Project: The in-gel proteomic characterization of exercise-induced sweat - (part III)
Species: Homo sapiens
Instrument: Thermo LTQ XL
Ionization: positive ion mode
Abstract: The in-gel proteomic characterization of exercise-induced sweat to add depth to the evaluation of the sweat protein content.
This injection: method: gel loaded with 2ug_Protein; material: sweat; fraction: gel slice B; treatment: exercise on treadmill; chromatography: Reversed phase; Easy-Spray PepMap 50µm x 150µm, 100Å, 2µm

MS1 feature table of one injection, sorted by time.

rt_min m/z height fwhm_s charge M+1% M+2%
5.82 356.893 5.5e2 41 - - -
5.82 350.892 5.2e2 41 - - -
5.87 755.248 6.3e2 43 - - -
5.98 436.879 1.0e3 39 - - -
5.98 394.301 4.9e2 21 - - -
6.08 492.051 7.0e2 86 - - -
6.14 744.193 8.2e2 84 - - -
6.14 476.999 6.2e2 37 - - -
6.14 596.155 3.7e2 67 - - -
6.17 682.228 7.9e2 12 - - -
6.20 355.053 7.1e2 44 - - -
6.20 818.213 6.4e2 43 - - -
6.23 419.316 6.3e2 31 - - -
6.23 449.112 4.9e2 17 - - -
6.51 686.200 6.2e2 39 - - -
6.67 1038.270 7.1e2 48 - - -
6.79 395.424 7.7e2 290 - - -
6.79 355.055 7.4e2 40 - - -
6.88 436.879 8.0e2 59 - - -
7.00 366.139 1.7e3 29 - - -
7.00 818.213 7.6e2 40 - - -
7.00 375.093 7.2e2 83 - - -
7.00 682.228 6.7e2 47 - - -
7.09 363.022 6.8e2 34 - - -
7.09 799.182 6.6e2 47 - - -
7.09 409.440 5.1e2 50 - - -
7.27 406.132 2.7e3 29 - - -
7.27 390.137 1.1e3 18 - - -
7.27 365.105 1.0e3 22 - - -
7.34 366.175 5.8e3 22 - - -
7.34 437.212 3.4e3 22 - - -
7.34 508.248 2.2e3 20 - - -
7.34 476.381 6.3e2 53 - - -
7.34 419.315 5.2e2 34 - - -
7.41 388.121 3.1e3 28 - - -
7.41 579.286 1.4e3 22 - - -
7.45 452.872 5.6e2 16 - - -
7.48 380.190 1.9e3 39 - - -
7.48 441.298 1.5e3 37 - - -
7.48 685.203 7.0e2 22 - - -
7.48 541.119 5.2e2 22 - - -
7.51 393.298 6.9e3 61 1 21 -
7.51 413.266 3.2e3 136 - - -
7.51 758.223 6.5e2 22 - - -
7.79 381.864 9.2e2 62 - - -
7.92 451.227 1.1e3 45 - - -
7.92 522.265 6.4e2 47 - - -
7.92 453.917 5.8e2 94 - - -
8.06 456.897 1.4e3 94 - - -
8.06 565.070 7.8e2 215 - - -
8.06 426.902 6.7e2 62 - - -
8.06 480.861 5.2e2 142 - - -
8.06 351.362 5.1e2 70 - - -
8.20 380.969 8.8e2 70 - - -
8.20 458.873 7.9e2 231 - - -
8.20 572.892 5.2e2 62 - - -
8.20 353.242 5.1e2 53 - - -
8.20 458.896 4.5e2 62 - - -
8.20 402.964 4.2e2 54 - - -
8.20 476.882 3.7e2 37 - - -
8.34 355.050 6.4e2 55 - - -
8.34 359.044 5.6e2 57 - - -
8.34 594.848 4.6e2 38 - - -
8.34 566.847 4.5e2 101 - - -
8.43 607.209 7.4e2 282 - - -
8.43 848.795 6.6e2 70 - - -
8.43 620.832 6.1e2 62 - - -
8.43 799.183 6.0e2 151 - - -
8.43 581.829 4.3e2 70 - - -
8.56 418.880 7.4e2 86 - - -
8.56 610.873 4.9e2 37 - - -
8.68 565.924 3.4e3 262 - - -
8.68 508.853 1.2e3 231 - - -
8.68 360.902 7.0e2 62 - - -
8.68 355.093 6.8e2 48 - - -
8.68 597.861 6.0e2 104 - - -
8.82 543.943 3.1e3 262 - - -
8.82 619.820 1.7e3 215 - - -
8.82 558.876 8.1e2 78 - - -
8.82 502.840 6.5e2 174 - - -
8.82 375.093 6.2e2 79 - - -
8.95 451.932 2.0e3 247 - - -
8.95 468.904 9.3e2 70 - - -
8.95 480.893 6.9e2 110 - - -
8.95 614.870 6.8e2 112 - - -
8.95 465.872 6.3e2 142 - - -
8.95 647.907 6.2e2 70 - - -
8.95 581.087 5.0e2 53 - - -
9.09 755.247 7.3e2 118 - - -
9.09 583.856 5.5e2 110 - - -
9.09 367.946 4.6e2 103 - - -
9.23 635.838 1.1e3 190 - - -
9.23 673.229 7.6e2 153 - - -
9.23 509.862 7.5e2 222 - - -
9.23 379.939 7.1e2 190 - - -
9.23 818.213 6.9e2 152 - - -
9.23 673.883 6.1e2 73 - - -
9.23 445.915 5.6e2 64 - - -
9.23 594.927 4.3e2 64 - - -
9.36 421.856 7.8e2 118 - - -
9.48 719.863 1.4e3 170 - - -
9.48 484.830 1.2e3 174 - - -
9.48 481.877 8.5e2 126 - - -
9.48 381.409 7.9e2 223 - - -
9.48 620.804 7.7e2 177 - - -
9.48 450.872 7.4e2 136 - - -
9.48 472.900 7.3e2 175 - - -
9.48 807.799 5.9e2 64 - - -
9.61 355.086 9.4e2 120 - - -
9.61 448.099 7.6e2 104 - - -
9.61 389.855 6.0e2 168 - - -
9.61 581.919 5.6e2 101 - - -
9.61 369.372 4.8e2 89 - - -
9.75 395.848 1.1e3 207 - - -
9.75 354.077 5.2e2 97 - - -
9.89 637.093 1.1e3 81 - - -
9.89 507.846 6.5e2 81 - - -
9.89 523.255 6.2e2 199 - - -
9.89 498.825 5.8e2 41 - - -
9.89 582.876 5.6e2 41 - - -
9.89 409.950 4.3e2 48 - - -
9.89 710.821 4.2e2 89 - - -
10.02 649.786 1.4e3 161 - - -
10.02 578.832 1.3e3 231 - - -
10.02 418.865 9.3e2 129 - - -
10.02 516.887 6.3e2 97 - - -
10.02 496.929 6.0e2 89 - - -
10.02 360.901 5.5e2 57 - - -
10.02 456.846 4.9e2 104 - - -
10.16 432.909 9.2e2 215 - - -
10.16 463.908 9.1e2 167 - - -
10.16 427.019 8.9e2 160 - - -
10.16 614.885 8.7e2 48 - - -
10.16 585.980 8.6e2 223 - - -
10.16 477.000 7.3e2 73 - - -
10.16 761.760 5.9e2 49 - - -
10.16 549.022 5.2e2 137 - - -
10.30 602.793 1.9e3 231 - - -
10.30 492.881 1.3e3 207 - - -
10.30 458.956 1.0e3 137 - - -
10.30 457.949 7.3e2 174 - - -
10.30 463.876 6.6e2 73 - - -
10.30 414.905 5.4e2 166 - - -
10.43 364.974 1.1e3 231 - - -
10.43 674.963 9.5e2 207 - - -
10.43 483.845 7.9e2 223 - - -
10.43 630.905 6.4e2 41 - - -
10.43 379.899 5.4e2 199 - - -
10.43 596.153 5.0e2 81 - - -
10.57 556.976 1.9e3 192 - - -
10.57 394.919 1.7e3 247 - - -
10.57 513.811 1.4e3 215 - - -
10.57 412.871 1.4e3 239 - - -
10.57 355.052 7.8e2 137 - - -
10.57 499.859 5.5e2 137 - - -
10.57 402.963 5.4e2 88 - - -
10.71 411.888 1.3e3 239 - - -
10.71 442.984 1.0e3 153 - - -
10.71 358.903 7.5e2 145 - - -
10.71 417.901 6.9e2 174 - - -
10.71 766.805 6.5e2 48 - - -
10.71 426.951 6.4e2 64 - - -
10.71 621.809 6.4e2 48 - - -
10.82 438.965 2.7e3 239 - - -
10.82 525.938 2.5e3 246 - - -
10.82 679.918 1.9e3 239 - - -
10.82 394.864 1.1e3 145 - - -
10.82 362.948 1.1e3 223 - - -
10.82 833.855 1.0e3 207 - - -
10.82 366.884 9.2e2 64 - - -
10.82 380.861 6.5e2 112 - - -
10.82 354.890 6.2e2 129 - - -
10.82 476.381 5.6e2 40 - - -
10.96 429.950 3.0e3 270 - - -
10.96 684.874 2.3e3 255 - - -
10.96 455.992 1.9e3 239 - - -
10.96 443.920 1.8e3 239 - - -
10.96 590.935 1.3e3 207 - - -
10.96 560.969 1.1e3 239 - - -
10.96 431.891 9.1e2 207 - - -
10.96 381.871 8.3e2 153 - - -
10.96 799.184 7.1e2 40 - - -
10.96 402.980 7.0e2 232 - - -
11.10 454.961 3.0e3 239 - - -
11.10 471.987 2.1e3 231 - - -
11.10 738.768 2.0e3 247 - - -
11.10 682.878 1.5e3 222 - - -
11.10 460.948 1.4e3 231 - - -
11.10 491.846 1.3e3 231 - - -
11.10 652.863 1.1e3 190 - - -
11.10 447.880 1.0e3 223 - - -
11.10 636.867 8.3e2 64 - - -
11.10 516.905 7.1e2 48 - - -
11.10 731.834 6.4e2 56 - - -
11.24 434.906 1.3e4 270 - - -
11.24 448.876 9.8e3 292 - - -
11.24 476.942 3.1e3 270 - - -
11.24 465.903 2.7e3 262 - - -
11.24 435.889 1.0e3 247 - - -
11.24 450.873 9.7e2 73 - - -
